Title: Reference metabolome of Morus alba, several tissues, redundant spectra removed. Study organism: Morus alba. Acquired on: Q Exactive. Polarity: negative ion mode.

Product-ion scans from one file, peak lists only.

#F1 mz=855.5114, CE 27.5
71.0126 34
96.9589 57
111.0805 72
123.0804 39
125.0962 34
171.1018 181
185.1176 112
197.1180 51
201.1127 203
213.1127 69
253.0925 43
289.1809 44
293.2121 76
307.1910 35
325.2019 999
326.2053 72

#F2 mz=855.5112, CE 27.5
71.0489 51
121.1014 31
125.0961 38
137.0962 47
171.1017 105
185.1177 59
197.1175 87
211.1336 32
251.1650 124
253.0926 186
291.1965 351
309.2070 999
310.2103 80
545.2978 34

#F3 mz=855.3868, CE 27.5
71.0125 467
73.0282 134
83.0126 61
85.0282 242
87.0076 41
89.0232 80
93.0335 42
95.0128 42
96.9590 74
99.0075 51
101.0232 256
113.0233 191
135.0442 52
161.0446 70
173.0449 77
177.0187 47
191.0560 86
271.2281 110
401.2535 97
415.2701 734
416.2740 81
433.2805 999
434.2832 91
447.2969 41
457.2810 313
475.2911 309
519.3160 43
693.3732 78

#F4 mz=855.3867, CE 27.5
60.0159 57
71.0125 535
73.0282 208
83.0125 126
85.0283 270
87.0076 42
89.0232 217
95.0127 43
99.0077 61
101.0232 523
113.0233 301
119.0338 77
143.0338 42
161.0445 195
179.0555 79
191.0556 68
235.1183 999
236.1221 43
277.1290 430
533.2581 105

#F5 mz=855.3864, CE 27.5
71.0125 110
73.0282 37
85.0283 50
101.0233 56
113.0233 37
191.0553 46
359.2804 155
503.3217 89
521.3328 187
545.3325 51
563.3435 999
564.3469 121

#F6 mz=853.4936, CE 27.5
71.0490 60
96.9589 69
121.1011 47
125.0963 45
137.0962 70
171.1018 165
185.1177 72
251.1651 157
253.0932 39
289.1811 108
291.1967 317
307.1920 75
309.2072 999
310.2107 68

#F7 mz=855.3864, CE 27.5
71.0125 110
73.0282 37
85.0283 50
101.0233 56
113.0233 37
191.0553 46
359.2804 155
503.3217 89
521.3328 187
545.3325 51
563.3435 999
564.3469 121

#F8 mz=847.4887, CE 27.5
70.0997 102
71.0126 83
78.9845 97
79.9561 192
80.9640 980
85.0282 44
94.9795 246
106.9800 30
122.9745 52
134.9747 61
148.9905 88
152.9852 77
164.9855 134
206.9966 38
225.0072 213
255.2338 35
591.2381 36
847.4878 999

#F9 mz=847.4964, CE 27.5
59.0125 84
71.0124 46
78.9578 999
78.9845 32
79.9561 92
80.9639 409
94.9796 80
96.9684 180
152.9952 153
217.0023 81
223.0005 41
241.0119 191
255.2325 277
293.2126 83
847.4997 429

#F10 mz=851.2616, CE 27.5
59.0125 333
71.0125 228
73.0282 175
83.0126 43
85.0281 54
87.0076 32
89.0232 36
91.0542 116
93.0334 47
96.9589 62
101.0233 150
109.0284 140
113.0233 66
121.0283 106
135.0442 999
136.0480 36
191.0551 88
200.0845 47
215.1070 143
337.1443 407
541.2065 82
559.2196 469
559.3113 55
560.2213 69

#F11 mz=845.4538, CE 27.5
59.0125 145
71.0126 133
85.0283 54
85.9998 34
96.9587 62
101.0234 51
113.0235 42
121.0286 62
122.0362 383
134.0364 48
135.0441 171
136.0517 46
149.0598 112
150.0670 66
151.0755 756
173.0443 40
191.0547 39
435.3477 216
579.3901 255
580.3907 35
596.3896 39
597.4004 537
598.4035 86
639.4111 999
640.4163 175
741.4406 92
759.4652 42
801.4644 58

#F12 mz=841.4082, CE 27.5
59.0125 999
71.0126 417
73.0282 99
83.0125 54
85.0282 239
87.0073 55
89.0233 100
93.0333 33
95.0126 63
96.9589 48
101.0233 188
113.0233 270
124.0154 39
125.0234 117
135.0437 36
143.0339 48
161.0446 33
191.0552 108
345.3016 52
489.3445 98
507.3567 64
633.3851 346
634.3862 59
651.3959 612
652.3985 93
669.4058 158
693.4076 172
711.4177 239

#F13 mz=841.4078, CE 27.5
59.0125 999
71.0125 444
73.0282 117
83.0125 63
85.0282 211
87.0076 70
89.0232 166
95.0127 72
97.0283 36
99.0075 39
101.0233 232
113.0233 274
119.0339 47
124.0155 34
125.0235 99
143.0344 59
161.0448 37
191.0548 62
345.3010 54
489.3437 117
507.3557 54
633.3859 386
634.3914 49
651.3961 641
652.4014 93
669.4077 172
693.4080 187
711.4172 259

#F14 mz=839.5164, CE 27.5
119.0856 83
125.0961 34
137.0962 110
171.1018 394
185.1176 88
273.1860 43
291.1966 128
309.2071 999
310.2105 83

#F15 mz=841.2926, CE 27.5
199.0401 44
271.0248 420
299.0198 999
300.0250 108
504.0910 317
505.0966 40
593.2398 45
797.3022 43

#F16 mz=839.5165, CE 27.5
111.0804 31
121.1014 44
125.0961 48
137.0963 45
171.1019 150
185.1176 76
211.1334 403
253.0927 74
291.1966 999
292.2003 83
293.2122 137
309.2069 151

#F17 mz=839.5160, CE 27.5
119.0855 93
125.0962 40
137.0963 159
171.1018 643
183.1020 32
185.1176 138
201.1129 47
213.1126 47
273.1862 56
291.1967 226
309.2072 999
310.2106 80

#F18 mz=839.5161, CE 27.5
97.0283 74
137.0963 60
165.1276 40
171.1018 119
247.2057 44
291.1967 499
292.1997 39
309.2071 999
310.2108 73

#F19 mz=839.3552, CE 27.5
59.0125 999
71.0126 110
73.0282 46
85.0283 51
89.0232 58
99.0077 32
101.0233 121
113.0234 36
161.0447 41
235.1184 190
277.1293 110
517.2288 163

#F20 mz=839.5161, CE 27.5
59.0126 46
71.0126 32
71.0489 115
96.9588 35
97.0646 52
121.1012 32
125.0959 34
137.0962 162
171.1018 451
185.1178 64
191.0554 36
195.1385 42
201.1129 31
235.1698 36
251.1652 157
253.0925 264
275.2010 54
289.1808 86
290.1845 57
291.1966 406
293.2122 592
294.2151 39
309.2070 999
310.2099 73

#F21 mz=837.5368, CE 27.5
107.0855 33
253.0927 33
277.2172 184
291.1967 240
308.1993 33
309.2065 34
323.2227 999
324.2258 79

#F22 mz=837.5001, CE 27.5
59.0125 46
96.9589 108
97.0286 42
123.0806 33
137.0961 38
151.1120 36
171.1021 53
191.1436 33
209.1176 37
245.1908 286
289.1809 999
290.1845 95
291.1963 67
307.1913 254
309.2070 107

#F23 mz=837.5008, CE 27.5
69.0333 71
96.9589 58
119.0855 104
135.0805 37
137.0962 398
171.1018 999
172.1051 34
201.1127 35
273.1861 35
291.1966 217
309.2070 888
310.2100 79

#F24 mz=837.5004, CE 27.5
59.0125 49
95.0491 31
96.9589 150
97.0283 43
123.0805 31
151.1117 54
171.1017 61
191.1434 40
209.1175 38
217.1586 32
245.1909 292
289.1812 999
290.1841 85
291.1973 62
307.1920 236
309.2073 115

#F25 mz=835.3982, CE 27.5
59.0125 113
71.0125 106
83.0490 52
89.0232 93
101.0232 84
113.0234 49
125.0235 36
163.1118 44
191.0553 46
209.1178 999
210.1211 42
227.1284 141
397.1352 185
415.1456 56

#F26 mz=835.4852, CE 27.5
59.0125 33
65.0383 418
71.0489 214
97.0647 471
119.0856 84
121.0648 667
125.0962 334
137.0962 34
165.1276 42
185.1175 617
191.0554 46
209.1177 301
211.1332 298
235.1335 676
253.0925 38
289.1810 275
291.1967 293
307.1914 999
308.1948 55

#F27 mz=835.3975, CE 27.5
59.0125 126
71.0125 107
73.0280 38
85.0282 73
89.0229 38
93.0333 37
95.0126 45
96.9588 29
101.0232 54
108.0205 891
109.0285 408
113.0235 36
123.0075 29
137.0233 31
152.0105 835
153.0184 326
191.0553 78
357.2638 36
375.2750 75
537.3275 140
835.3964 999

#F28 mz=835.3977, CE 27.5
59.0126 183
71.0125 145
73.0281 53
85.0282 83
87.0077 31
89.0230 72
93.0335 90
95.0122 28
96.9589 37
101.0232 57
108.0205 729
109.0285 394
113.0232 98
123.0439 41
135.0439 53
137.0235 36
151.0395 27
152.0106 725
153.0186 309
163.0388 44
173.0447 37
179.0338 26
191.0556 120
241.0499 42
375.2736 73
537.3260 115
673.2382 25
835.3971 999

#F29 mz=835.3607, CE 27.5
59.0125 999
71.0126 90
73.0282 34
85.0282 51
101.0233 72
113.0234 46
161.0448 54
331.1764 123
373.1871 140

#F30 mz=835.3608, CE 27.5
59.0125 999
71.0125 100
85.0283 46
101.0231 66
113.0233 35
161.0444 39
191.0554 43
331.1765 113
373.1868 167

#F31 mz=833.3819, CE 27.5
59.0125 97
71.0125 106
73.0282 30
85.0283 80
89.0232 40
93.0334 43
95.0125 50
101.0233 60
108.0205 900
109.0285 434
113.0232 28
121.0284 31
123.0077 39
125.0236 45
135.0442 42
137.0234 62
152.0106 838
153.0185 396
163.0389 37
177.0184 31
191.0547 65
279.0504 33
297.0617 31
339.0724 53
373.2596 71
535.3130 167
833.3815 999

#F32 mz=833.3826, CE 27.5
59.0125 237
71.0125 193
73.0280 44
85.0281 114
89.0232 70
93.0334 127
95.0124 53
96.9590 101
101.0232 93
108.0206 789
109.0285 363
113.0231 59
119.0338 36
121.0280 46
123.0444 65
135.0442 66
136.0518 66
137.0233 169
150.0673 58
152.0107 723
153.0186 322
161.0444 36
173.0439 38
191.0553 169
373.2601 69
509.3111 43
535.3127 133
833.3816 999

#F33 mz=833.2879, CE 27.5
59.0125 999
71.0125 314
73.0282 423
83.0126 113
85.0281 52
89.0231 87
101.0232 387
109.0285 55
113.0233 146
119.0337 38
121.0286 56
131.0340 45
135.0441 180
143.0341 39
147.0441 43
149.0446 83
161.0445 130
161.0595 90
165.0546 87
179.0705 49
191.0553 77
221.0656 32
301.1084 147
463.1616 97

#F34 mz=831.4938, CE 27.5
63.9612 45
71.0125 105
78.9846 80
79.9561 325
80.9640 848
85.0283 26
87.0077 27
94.9797 211
101.0232 31
106.9797 35
122.9747 28
134.9748 65
148.9905 63
152.9856 48
164.9858 136
206.9964 28
225.0073 220
283.0513 26
537.2780 32
831.4940 999

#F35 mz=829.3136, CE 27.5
59.0125 999
71.0125 86
73.0282 46
85.0282 31
89.0231 32
101.0232 71
113.0233 38
161.0446 34
269.1034 41
429.2131 44

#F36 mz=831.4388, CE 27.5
59.0125 999
71.0126 143
73.0282 100
83.0124 44
85.0283 39
89.0233 48
101.0233 103
113.0234 41
161.0449 54
191.0553 85
373.2248 40

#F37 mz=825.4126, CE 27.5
59.0125 999
71.0125 291
73.0282 62
83.0127 35
85.0283 167
87.0076 41
89.0231 66
95.0127 47
97.0282 45
99.0076 32
101.0232 169
113.0233 207
125.0234 93
143.0342 52
191.0554 55
473.3492 63
491.3567 52
617.3906 253
618.3938 43
635.4012 634
636.4035 121
653.4104 173
654.4134 31
677.4136 123
695.4233 192
696.4207 47

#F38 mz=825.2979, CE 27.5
59.0125 76
71.0126 42
93.0334 100
123.0441 36
191.0556 50
255.0293 37
283.0247 46
284.0322 47
285.0397 77
323.0556 32
324.0640 66
335.0554 124
361.0704 47
375.0870 63
389.1013 61
403.1176 90
404.1261 59
405.1340 244
406.1377 34
507.1631 41
559.2331 116
577.2441 999
578.2484 160
609.1968 140
619.2557 42
635.3976 38
781.3076 391
782.3073 96

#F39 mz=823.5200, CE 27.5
80.0254 38
123.0806 86
125.0962 99
127.1116 35
137.0962 77
155.1068 280
171.1018 603
185.1176 448
247.2061 34
263.2013 49
277.2179 83
281.2122 77
291.1966 300
309.2070 999
310.2102 67

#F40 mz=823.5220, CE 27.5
59.0125 75
71.0126 83
85.0283 97
89.0230 54
101.0231 72
113.0235 45
171.1019 186
183.1384 79
211.1335 157
229.1443 114
235.0820 127
253.0926 259
277.2173 999
278.2210 73
291.1964 80
309.2072 190
327.2177 923
328.2207 60
545.2981 31
563.3057 31
823.5256 70

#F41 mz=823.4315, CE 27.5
59.0125 999
71.0125 80
85.0282 67
89.0233 41
101.0232 62
113.0233 36
141.0161 548
171.1021 40
183.1380 83
211.1334 50
235.0813 108
253.0925 156
277.2173 652
278.2211 55
283.2642 66
291.1959 37
309.2068 56
327.2177 483
365.2664 42
397.1349 116
437.1273 32

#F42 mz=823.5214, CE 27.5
59.0124 37
111.0802 65
121.1013 74
125.0959 57
137.0961 31
151.1117 49
165.1280 45
171.1019 99
179.1067 32
181.1227 54
185.1177 103
195.1389 61
197.1178 49
209.1177 225
247.2069 67
273.1854 58
275.2007 32
277.2171 70
291.1967 999
292.2013 64
309.1703 36
309.2063 187

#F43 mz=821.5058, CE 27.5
59.0125 76
61.9870 44
71.0125 55
89.0232 36
101.0233 52
195.1383 178
221.1542 49
223.1333 84
253.0925 296
275.2013 51
291.1965 222
293.2121 999
294.2156 76
309.2070 771
310.2107 62

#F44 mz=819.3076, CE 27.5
59.0125 548
71.0125 37
109.0284 672
147.0442 238
158.0366 44
159.0442 999
160.0475 48
191.0553 52
269.0818 348
270.0850 34
357.0601 44
375.2399 32

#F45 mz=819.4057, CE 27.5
59.0126 126
71.0125 119
73.0280 35
85.0281 75
93.0333 86
96.9588 42
101.0233 46
108.0206 829
109.0285 346
113.0232 39
121.0284 51
123.0806 48
135.0442 276
137.0239 64
152.0106 713
153.0184 261
171.1017 51
177.0183 35
191.0553 146
193.0861 41
209.1173 41
315.1230 47
323.1856 50
341.1969 222
359.2805 84
477.1780 90
521.3325 109
819.4025 999

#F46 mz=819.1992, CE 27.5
67.0175 34
71.0124 38
85.0282 80
93.0334 245
111.0439 44
125.0233 47
134.0360 37
135.0441 659
137.0239 56
155.0341 40
161.0235 38
173.0447 999
174.0479 50
179.0342 615
180.0371 31
191.0555 519
303.0512 103
353.0875 705
354.0910 58

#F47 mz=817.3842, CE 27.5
59.0125 999
61.9871 46
141.0160 564
277.2176 64
359.2207 39
397.1345 132
437.1277 51

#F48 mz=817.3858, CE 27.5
59.0125 293
71.0125 168
73.0282 44
85.0282 86
89.0231 75
93.0333 560
95.0125 35
96.9588 32
101.0232 86
108.0206 508
109.0285 241
113.0232 92
135.0439 47
137.0235 999
138.0267 37
152.0106 487
153.0184 195
161.0443 33
183.1381 34
191.0553 95
209.1181 75
357.2640 56
493.3540 67
519.3175 77
627.3388 52
655.4099 31
817.3868 612

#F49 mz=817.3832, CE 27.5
59.0125 999
141.0159 556
277.2169 53
359.2184 45
397.1358 101
419.1163 34
437.1279 41

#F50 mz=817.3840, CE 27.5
59.0125 999
80.9639 33
96.9920 44
141.0160 569
277.2174 71
359.2191 55
397.1355 140
415.1466 32
437.1273 48

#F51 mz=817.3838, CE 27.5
59.0125 999
61.9870 42
141.0160 528
277.2168 52
359.2216 44
397.1347 92
437.1255 39
